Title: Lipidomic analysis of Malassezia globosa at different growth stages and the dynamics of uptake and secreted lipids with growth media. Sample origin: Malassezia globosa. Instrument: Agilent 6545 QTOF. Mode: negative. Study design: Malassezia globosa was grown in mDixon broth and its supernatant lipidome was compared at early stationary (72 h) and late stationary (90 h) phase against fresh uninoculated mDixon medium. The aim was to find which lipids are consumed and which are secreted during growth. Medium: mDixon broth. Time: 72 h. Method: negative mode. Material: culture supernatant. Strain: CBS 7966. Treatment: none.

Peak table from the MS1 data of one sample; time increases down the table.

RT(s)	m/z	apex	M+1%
1184	1419.293	1.9e3	106
1184	1423.292	1.5e3	45
1184	291.050	1.3e3	-
1184	1305.298	1.2e3	117
1184	232.013	1.6e3	-
1184	202.999	1.2e3	-
1184	204.997	1.9e3	-
1185	233.009	2.0e3	-
1185	447.315	1.1e3	-
1185	218.053	1.3e3	-
1185	204.000	1.2e3	-
1186	219.050	1.6e3	-
1186	157.011	1.5e3	-
1187	1175.779	1.5e3	-
1187	543.318	1.5e3	-
1187	1027.867	1.2e3	-
1187	415.320	1.5e3	-
1187	416.326	1.1e3	-
1187	221.026	9.5e2	-
1188	713.620	9.8e2	-
1189	457.300	1.1e3	-
1189	694.639	1.1e3	58
1190	339.327	9.7e2	-
1190	415.308	1.1e3	-
1190	416.321	1.1e3	-
1191	309.174	1.0e3	-
1192	148.007	9.8e2	-
1193	235.023	1.0e3	-
1194	490.315	9.1e2	-
1195	149.005	9.9e2	-
1196	1614.374	1.2e3	-
1196	761.601	1.2e3	-
1197	207.010	1.2e3	-
1197	1611.377	9.3e2	105
1197	313.079	2.1e3	-
1198	453.291	1.0e3	-
1198	223.029	2.4e3	-
1198	461.330	1.2e3	-
1198	162.007	1.0e3	-
1198	458.318	1.0e3	-
1199	157.013	1.5e3	-
1199	128.002	1.3e3	-
1199	218.031	1.2e3	-
1199	257.938	9.6e2	-
1200	501.308	9.8e2	-
1201	128.998	1.2e3	-
1202	235.024	9.7e2	-
1202	503.322	1.0e3	-
1202	132.013	1.2e3	-
1203	218.032	1.2e3	-
1203	490.315	9.7e2	-
1204	593.131	1.2e3	-
1204	461.331	1.1e3	-
1204	172.830	1.1e3	-
1204	129.021	1.3e3	-
1204	297.154	1.1e3	-
1205	335.011	1.2e3	-
1205	175.021	9.8e2	-
1207	102.005	1.6e3	-
1207	982.990	1.7e3	-
1207	173.006	1.2e3	-
1207	221.024	9.9e2	-
1208	193.011	9.3e2	-
1208	170.833	1.2e3	-
1209	191.016	1.7e3	-
1210	558.332	1.1e3	-
1210	218.929	1.6e3	-
1210	265.149	1.3e3	-
1211	415.321	1.8e3	-
1211	340.205	1.1e3	-
1211	147.009	1.9e3	-
1211	146.012	1.7e3	-
1211	335.013	1.1e3	-
1211	460.315	2.3e3	-
1212	530.321	1.9e3	-
1212	443.320	9.1e2	-
1212	459.316	1.6e3	-
1213	175.873	1.0e3	-
1214	190.019	1.6e3	-
1214	157.012	9.9e2	-
1215	461.331	1.1e3	-
1216	532.320	1.3e3	-
1216	134.894	1.8e3	-
1217	204.996	9.9e2	-
1217	235.023	9.4e2	-
1217	123.902	9.1e2	-
1217	104.001	1.2e3	-
1217	201.021	1.1e3	-
1218	825.630	1.4e3	-
1219	157.014	1.9e3	-
1219	543.317	9.1e2	-
1219	255.234	9.7e2	-
1219	186.957	1.3e3	-
1220	144.053	1.1e3	-
1220	559.328	1.1e3	-
1220	326.189	1.3e3	-
1221	284.270	1.0e3	-
1221	1526.358	9.6e2	97
1221	128.001	1.1e3	-
1221	529.324	9.2e2	-
1221	157.011	1.6e3	-
1221	429.304	1.5e3	29
1222	175.004	2.1e3	-
1222	487.355	1.5e3	-
1222	1524.361	1.5e3	85
1222	118.996	1.3e3	-
1222	156.014	1.3e3	-
1222	460.334	9.7e2	-
1222	174.007	1.8e3	-
1222	416.326	1.5e3	-
1222	158.976	9.2e2	-
1224	206.014	1.2e3	-
1224	128.998	1.3e3	-
1224	142.925	1.0e3	-
1224	532.323	9.6e2	-
1225	202.019	1.9e3	-
1225	462.313	1.3e3	-
1225	428.307	1.0e3	-
1225	249.021	9.3e2	-
1225	501.306	1.1e3	-
1226	461.330	1.0e3	-
1227	163.004	1.4e3	-
1227	219.028	1.3e3	-
1227	371.067	1.1e3	-
1228	1383.313	1.7e3	-
1228	490.317	1.4e3	-
1228	116.928	1.3e3	-
1228	486.354	1.0e3	-
1228	503.324	1.0e3	-
1228	1379.317	1.6e3	134
1228	1493.313	1.3e3	118
1228	235.024	1.1e3	-
1229	149.004	1.1e3	-
1229	513.329	1.1e3	-
1229	415.319	1.3e3	-
1230	297.048	1.2e3	-
1230	156.015	1.3e3	-
1230	532.318	9.9e2	-
1231	337.207	2.0e3	-
1232	102.005	1.8e3	-
1233	459.311	1.4e3	-
1233	144.052	9.1e2	-
1234	783.564	1.4e3	-
1234	415.310	1.2e3	-
1234	314.079	9.5e2	-
1234	313.079	2.3e3	-
1234	945.197	9.2e2	141
1234	1685.393	1.5e3	86
1234	446.320	9.5e2	-
1234	202.998	9.1e2	-
1235	186.007	1.8e3	-
1235	447.315	1.5e3	-
1235	187.003	2.3e3	-
1235	223.029	2.1e3	-
1235	457.300	1.7e3	-
1235	128.002	1.5e3	-
1235	204.000	1.5e3	-
1235	261.004	1.1e3	-
1235	657.396	1.1e3	-
1235	218.053	1.9e3	-
1235	415.317	1.7e3	-
1235	260.007	1.0e3	-
1235	453.291	1.0e3	-
1236	290.055	1.3e3	-
1236	115.002	1.6e3	-
1236	105.017	1.5e3	-
1236	145.049	1.2e3	-
1236	275.055	1.1e3	-
1236	813.602	1.0e3	-
1236	291.052	1.4e3	-
1236	429.268	1.1e3	-
1236	205.053	9.5e2	-
1237	232.013	1.9e3	-
1237	191.000	1.6e3	-
1237	416.326	1.0e3	-
1237	755.533	9.2e2	-
1238	415.309	1.3e3	-
1238	543.317	1.3e3	-
1239	501.307	9.7e2	-
1239	559.317	9.2e2	-
1240	257.937	9.8e2	-
1242	168.836	1.0e3	-
1243	157.012	1.4e3	-
1244	501.307	1.0e3	-
1245	143.901	1.9e3	-
1245	339.328	1.1e3	-
1247	309.175	9.2e2	-
1248	235.023	1.1e3	-
1248	415.307	1.0e3	-
1249	147.009	1.8e3	-
1249	186.956	9.1e2	-
1249	175.004	1.6e3	-
1250	255.234	1.2e3	-
1251	248.960	1.0e3	-
1251	559.326	1.0e3	-
1252	472.386	9.5e2	-
1253	162.007	1.1e3	-
1253	149.004	1.1e3	-
1253	207.010	1.1e3	-
1253	490.320	9.5e2	-
